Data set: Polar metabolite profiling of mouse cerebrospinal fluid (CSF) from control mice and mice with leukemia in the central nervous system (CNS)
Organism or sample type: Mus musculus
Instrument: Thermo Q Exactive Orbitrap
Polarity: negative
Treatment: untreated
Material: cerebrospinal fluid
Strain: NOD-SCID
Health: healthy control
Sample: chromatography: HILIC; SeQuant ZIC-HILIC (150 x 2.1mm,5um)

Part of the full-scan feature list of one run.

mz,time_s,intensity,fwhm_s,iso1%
233.076,126,6.1e5,12,-
255.045,126,6.1e5,6,-
283.192,126,5.3e5,9,-
139.994,126,5.1e5,8,-
82.996,126,4.9e5,6,-
272.062,126,4.6e5,8,-
197.996,128,2.3e6,8,-
162.039,128,1.7e6,8,-
275.136,128,1.3e6,6,-
321.001,128,1.0e6,33,21
180.030,128,8.3e5,10,-
199.994,128,8.2e5,6,-
393.982,128,7.0e5,8,-
289.932,128,4.8e5,6,-
211.025,128,4.7e5,11,-
224.039,128,4.6e5,5,-
517.990,129,2.2e6,16,25
277.581,129,4.8e5,5,-
299.041,129,3.9e6,11,13
304.113,129,3.9e6,5,11
481.998,129,1.6e6,4,16
246.039,129,1.3e6,5,-
697.216,129,1.3e6,5,30
237.125,129,1.2e6,9,13
171.103,129,1.2e6,11,-
209.009,129,1.1e6,11,-
312.055,129,9.7e5,6,-
561.971,129,8.9e5,10,21
285.126,129,8.0e5,4,-
449.049,129,7.0e5,13,-
513.995,129,6.9e5,4,22
195.030,129,6.6e5,13,-
435.034,129,6.4e5,10,-
258.120,129,5.4e5,3,-
224.057,129,5.4e5,8,-
300.182,129,5.4e5,4,-
521.995,129,5.3e5,8,-
269.031,129,5.0e5,8,-
315.143,129,5.0e5,5,-
646.988,131,3.0e6,6,34
394.118,131,1.7e6,6,19
577.028,131,7.4e5,6,22
421.018,131,6.0e5,12,-
496.067,131,5.1e5,5,-
661.058,131,4.3e6,7,30
115.076,131,3.3e6,19,7
135.050,133,8.6e5,6,-
170.979,133,7.4e5,14,-
289.029,133,4.7e5,26,-
334.051,133,4.6e5,23,9
107.061,134,5.2e6,8,-
197.009,134,2.1e6,13,-
151.051,136,5.0e6,30,-
238.055,136,2.8e6,30,-
208.025,136,1.7e6,13,-
135.051,136,1.3e6,10,-
331.973,136,1.3e6,16,-
253.047,136,1.3e6,29,-
391.082,136,8.4e5,11,-
123.902,136,7.0e5,37,-
155.019,136,6.6e5,14,-
89.024,137,1.9e6,25,-
154.026,137,5.6e5,14,-
477.117,137,4.7e5,18,-
135.061,139,1.5e6,26,-
135.051,139,1.1e6,8,-
491.106,139,6.6e5,25,-
145.077,139,5.9e5,27,-
135.014,139,5.6e5,11,-
757.138,139,4.5e5,16,-
497.093,141,1.3e6,28,-
207.012,141,6.1e5,18,-
134.049,141,5.3e5,14,-
129.056,142,4.2e6,26,-
135.062,142,1.5e6,30,-
259.034,142,1.1e6,32,-
229.023,142,6.1e5,28,3
155.986,144,5.2e6,16,-
157.983,144,1.7e6,14,-
238.064,144,9.5e5,10,17
140.035,144,8.1e5,34,-
108.046,144,7.2e5,35,-
178.983,144,6.4e5,10,-
125.988,144,6.4e5,14,-
201.973,144,6.2e5,14,-
197.049,144,5.4e5,13,-
285.025,144,5.2e5,19,-
257.030,144,5.2e5,16,-
121.077,144,5.0e5,13,-
236.048,145,7.6e5,16,-
199.976,145,1.6e6,16,-
193.025,145,1.5e6,16,-
122.044,145,1.1e6,32,-
152.055,145,5.1e5,27,-
336.977,145,4.9e5,26,-
150.039,147,9.8e5,29,-
126.996,147,9.2e5,16,-
137.063,147,6.3e5,30,-
149.000,147,5.4e5,14,-
117.046,147,4.9e5,27,-
100.986,147,4.7e5,94,-
119.062,149,1.0e6,13,-
130.051,149,9.8e5,104,-
106.017,149,7.4e5,26,-
112.986,149,7.1e5,14,-
112.040,149,6.7e5,40,-
91.040,149,4.9e5,96,-
166.070,150,2.1e6,30,-
163.051,150,9.1e5,50,-
152.035,150,6.3e5,40,-
369.047,152,3.9e6,21,20
136.054,152,1.8e6,30,13
167.046,152,1.8e6,32,14
137.036,152,1.4e6,58,-
122.025,152,1.0e6,83,-
393.050,152,1.0e6,26,-
123.010,152,7.4e5,10,-
105.046,152,7.3e5,29,-
150.043,152,7.1e5,30,-
134.049,152,6.8e5,16,-
120.067,153,5.5e6,21,-
515.982,153,3.7e6,37,-
151.040,153,2.6e6,11,-
133.041,153,2.5e6,32,-
149.000,153,9.5e5,13,-
136.017,153,6.5e5,11,-
172.025,153,6.3e5,13,-
135.098,153,5.1e5,18,-
95.025,153,4.8e5,24,-
173.995,153,4.5e5,10,-
317.052,155,2.0e6,20,-
329.052,155,8.5e5,20,-
121.030,157,1.0e6,11,-
85.030,157,9.7e5,43,-
148.062,157,6.0e5,16,-
91.022,158,2.6e6,13,-
171.012,158,1.5e6,14,-
80.965,158,1.3e6,83,-
516.985,158,8.7e5,35,-
120.067,160,5.6e6,6,-
483.023,160,8.1e5,24,-
219.176,160,4.5e5,94,-
355.031,161,7.0e5,16,-
182.987,161,5.7e5,18,-
398.971,161,4.6e5,18,-
381.982,163,2.4e6,13,-
225.040,163,2.0e6,11,-
139.007,163,9.5e5,21,-
279.015,163,8.4e5,12,-
226.036,163,8.1e5,26,-
181.062,163,6.3e5,78,-
149.001,163,6.3e5,6,-
173.018,163,5.3e5,48,-
545.974,163,5.3e5,19,-
353.052,164,2.1e6,16,-
129.019,165,3.3e6,34,-
115.040,165,2.8e6,8,-
222.027,165,7.9e5,22,-
477.008,165,7.3e5,21,-
178.981,165,5.5e5,26,-
148.041,166,1.5e6,11,-
178.985,166,1.3e6,32,-
180.996,166,8.2e5,62,-
209.003,168,2.3e6,6,-
197.009,168,2.0e6,18,-
98.025,168,1.4e6,27,-
131.071,168,1.3e6,30,-
178.984,168,1.2e6,30,-
179.056,168,7.5e5,5,-
124.003,168,7.0e5,72,-
148.987,168,6.2e5,11,-
139.023,168,5.1e5,51,-
410.960,168,4.8e5,16,-
271.003,168,4.6e5,8,-
154.998,169,1.8e6,11,-
295.010,169,1.1e6,18,17
149.994,169,8.3e5,26,-
144.030,169,5.8e5,24,-
160.062,169,4.9e5,102,-
133.051,169,4.7e5,16,-
284.024,169,4.5e5,22,-
170.001,171,5.4e6,16,9
220.019,171,4.4e6,81,-
151.998,171,1.2e6,75,-
261.937,171,1.2e6,15,-
549.951,171,9.7e5,24,-
413.943,171,9.6e5,21,-
447.024,171,5.0e5,19,-
115.040,173,4.4e6,10,-
149.000,173,7.0e5,14,-
126.012,173,6.3e5,14,-
186.041,173,5.3e5,26,-
209.003,174,2.6e6,8,-
171.999,174,2.0e6,13,-
138.002,174,2.0e6,6,-
310.003,174,1.7e6,14,-
240.052,174,5.7e5,27,-
165.056,174,5.6e5,14,-
447.004,174,5.2e5,37,-
123.056,176,4.6e6,14,-
647.991,176,5.8e5,27,-
84.009,176,5.1e5,93,-
120.067,177,5.6e6,21,-
161.989,177,4.6e6,84,-
136.994,177,2.5e6,88,-
364.062,177,2.2e6,27,-
89.024,177,2.0e6,43,-
468.954,177,1.6e6,24,24
149.000,177,8.8e5,8,-
133.995,177,8.3e5,65,-
155.035,177,7.4e5,53,-
265.035,177,7.3e5,19,-
165.993,177,7.2e5,67,-
148.023,177,5.9e5,70,-
335.042,177,5.7e5,19,-
327.036,177,5.2e5,30,-
166.985,177,5.0e5,67,-
223.980,177,4.7e5,49,-
212.057,177,4.6e5,48,-
115.040,179,4.7e6,10,-
188.986,179,3.0e6,10,-
120.009,179,1.1e6,83,-
179.989,179,1.1e6,65,-
116.035,179,1.0e6,18,-
121.983,179,7.4e5,73,-
101.061,179,6.3e5,27,-
213.040,179,6.2e5,40,-
222.971,179,4.9e5,24,-
135.002,179,4.8e5,43,-
123.056,181,5.5e6,13,-
223.036,181,1.9e6,18,-
209.009,181,1.9e6,13,-
241.036,181,1.9e6,16,-
148.062,181,8.4e5,61,-
211.025,181,7.6e5,21,-
483.036,181,6.2e5,24,-
225.052,181,5.7e5,16,-
239.020,181,5.6e5,31,-
219.078,181,5.1e5,48,-
349.480,181,4.9e5,11,-
222.993,181,4.6e5,5,-
99.009,182,4.3e6,13,-
143.035,182,1.0e6,19,-
136.040,182,8.1e5,86,-
371.475,182,4.7e5,5,-
195.004,184,3.0e6,86,-
141.019,184,2.7e6,30,-
362.993,184,1.9e6,5,-
742.956,184,1.7e6,22,-
151.005,184,1.7e6,80,-
348.978,184,1.6e6,18,-
275.013,184,1.4e6,6,17
449.970,184,1.2e6,46,-
179.992,184,1.2e6,73,-
75.009,184,1.2e6,147,-
232.988,184,9.8e5,11,-
346.981,184,8.7e5,19,-
125.036,184,7.7e5,16,-
123.011,184,7.6e5,11,-
120.067,185,5.3e6,25,-
117.056,185,4.1e6,8,-
194.046,185,1.1e6,19,-
166.051,185,1.1e6,18,12
228.023,185,1.0e6,12,-
182.046,185,9.7e5,35,-
370.973,185,8.9e5,23,-
165.019,185,8.2e5,24,-
155.000,185,7.7e5,14,-
453.025,185,6.3e5,11,-
169.025,185,5.5e5,11,-
743.960,185,5.2e5,24,-
563.020,186,7.0e5,19,-
407.002,187,4.7e6,26,20
339.029,187,1.8e6,19,16
366.970,187,1.7e6,13,-
139.051,187,1.3e6,18,-
315.036,187,1.1e6,17,-
122.033,187,8.0e5,19,-
100.946,187,7.9e5,8,-
442.933,187,7.1e5,18,23
352.991,187,5.7e5,16,-
105.936,187,4.5e5,21,-
128.035,189,3.0e6,108,7
397.948,189,1.9e6,22,-
98.949,189,1.5e6,11,-
270.062,189,6.1e5,24,-
255.051,189,5.7e5,24,-
371.018,190,5.2e5,19,-
399.058,190,5.1e5,19,-
214.833,190,5.0e5,18,-
533.992,192,3.1e6,14,-
110.025,192,1.2e6,27,-
149.994,192,8.0e5,54,-
209.057,193,3.0e6,32,-
259.046,193,1.9e6,24,-
123.902,193,1.5e6,30,-
195.041,193,1.4e6,29,-
415.007,193,1.4e6,18,-
534.995,193,8.7e5,12,-
449.012,193,6.3e5,27,-
535.078,193,5.9e5,16,-
142.051,193,5.1e5,99,-
481.063,193,4.5e5,25,-
178.984,195,1.1e6,16,-
307.067,195,5.5e5,22,8
213.004,197,1.7e6,37,-
169.014,197,7.4e5,19,-
174.997,197,6.2e5,72,-
251.067,197,6.1e5,16,-
117.019,198,2.8e6,85,-
198.041,198,2.6e6,19,-
154.015,198,1.9e6,21,-
287.041,198,7.9e5,32,-
125.024,198,7.6e5,45,-
131.035,198,5.5e5,27,-
490.882,200,2.8e6,37,-
253.047,200,2.2e6,27,-
396.999,200,8.2e5,24,-
154.051,200,7.7e5,43,-
179.056,200,7.2e5,10,-
492.877,200,7.1e5,37,-
223.799,200,4.5e5,4,-
392.987,201,4.4e6,35,-
178.984,201,1.1e6,24,-
413.030,201,9.0e5,11,18
378.989,201,7.0e5,18,-
196.062,201,6.1e5,18,-
170.046,201,5.9e5,13,-
491.885,201,5.5e5,32,-
113.036,203,4.3e6,13,-
223.025,203,2.9e6,19,-
171.030,203,1.6e6,17,-
199.025,203,1.1e6,24,-
178.999,203,9.5e5,8,-
290.979,203,7.3e5,27,-
125.900,203,4.9e5,13,-
305.069,204,4.5e5,9,-
110.991,204,4.0e6,10,-
71.014,204,2.3e6,14,-
225.040,204,1.2e6,19,-
179.000,204,1.1e6,13,-
462.900,204,8.0e5,27,-
393.990,204,7.8e5,32,-
245.067,204,7.1e5,15,-
202.036,204,5.6e5,13,-
88.988,206,7.3e5,113,-
428.041,206,6.0e5,11,-
118.023,206,5.2e5,13,-
99.009,208,4.4e6,14,-
257.030,208,2.7e6,27,10
886.858,208,8.8e5,21,-
136.033,208,8.1e5,21,-
215.056,208,7.6e5,16,-
139.004,208,5.8e5,13,-
888.855,208,4.6e5,10,-
348.981,209,8.4e5,13,-
228.052,209,1.4e6,23,-
204.981,209,8.9e5,13,-
584.909,209,7.9e5,14,-
400.949,209,6.2e5,17,-
298.943,211,1.1e6,4,-
168.002,211,7.8e5,16,-
126.987,211,5.9e5,13,-
126.020,211,5.5e5,30,-
153.031,211,5.4e5,83,-
322.981,211,5.3e5,19,-
76.970,211,5.0e5,17,-
170.010,212,4.9e6,19,-
275.041,212,4.5e6,19,10
319.970,212,1.5e6,18,-
129.031,212,9.2e5,11,-
168.030,212,8.8e5,17,-
152.971,214,2.0e6,41,-
385.042,214,1.5e6,29,-
151.963,214,1.1e6,37,-
165.997,214,1.1e6,80,-
553.940,214,5.5e5,14,-
225.052,214,5.3e5,10,-
414.920,215,6.7e5,32,-
552.936,216,2.7e6,14,-
366.980,216,2.5e6,29,-
854.887,216,2.5e6,27,-
274.985,216,1.7e6,27,-
367.971,216,1.6e6,27,-
260.923,216,1.0e6,29,-
183.066,216,1.0e6,14,-
185.046,216,9.5e5,19,-
179.056,216,6.9e5,14,-
426.985,216,6.5e5,10,-
427.170,216,5.3e5,7,-
269.030,216,4.7e5,12,-
426.962,217,1.9e6,22,-
153.992,217,3.1e6,11,-
227.067,217,7.6e5,10,-
448.920,218,5.5e5,26,-
168.966,219,6.2e5,21,-
124.060,219,4.5e5,10,-
111.056,220,2.6e6,19,-
856.885,220,9.0e5,25,-
855.889,220,8.5e5,21,-
